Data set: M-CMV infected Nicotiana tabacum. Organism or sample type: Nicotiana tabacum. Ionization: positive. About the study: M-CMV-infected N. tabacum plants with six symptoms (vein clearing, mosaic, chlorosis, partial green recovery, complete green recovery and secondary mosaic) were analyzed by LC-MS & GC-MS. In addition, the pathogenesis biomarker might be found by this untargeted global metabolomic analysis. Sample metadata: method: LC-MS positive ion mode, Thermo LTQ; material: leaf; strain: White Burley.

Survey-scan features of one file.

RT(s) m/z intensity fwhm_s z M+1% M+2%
377 862.8 2.0e4 4 - - -
377 922.7 1.5e4 10 1 48 -
377 965.0 1.0e4 3 - - -
377 971.7 9.9e3 3 - - -
378 698.4 4.1e4 3 - - -
378 863.2 2.4e4 9 - - -
378 385.6 1.9e4 2 1 22 -
378 907.4 1.7e4 4 - - -
378 865.5 1.6e4 4 - - -
378 918.2 1.0e4 2 - - -
378 882.3 4.8e4 9 1 38 -
378 905.4 1.2e4 2 - - -
379 201.0 4.2e4 12 - - -
379 204.2 4.3e4 20 - - -
379 139.1 2.9e4 9 - - -
379 202.1 2.6e4 29 - - -
379 86.3 1.7e4 3 - - -
379 375.5 1.4e4 8 - - -
379 302.2 1.0e4 10 - - -
380 93.0 4.9e4 16 - - -
380 186.9 4.0e4 14 - - -
380 200.1 2.5e4 31 - - -
380 191.1 1.0e4 16 - - -
380 376.4 1.1e4 13 - - -
381 271.2 1.2e4 5 - - -
382 203.1 3.2e4 18 - - -
382 206.1 1.5e4 37 - - -
383 196.9 4.7e4 22 - - -
383 226.1 1.2e4 24 - - -
383 286.3 1.0e4 7 - - -
383 105.9 3.9e4 19 - - -
383 94.1 1.4e4 26 - - -
383 272.2 9.5e3 3 - - -
384 295.1 2.7e4 8 - - -
384 212.1 1.4e4 27 - - -
384 80.2 1.1e4 6 - - -
384 232.1 1.1e4 26 - - -
384 297.9 1.0e4 15 - - -
385 309.1 1.0e4 28 - - -
385 95.4 4.8e4 5 - - -
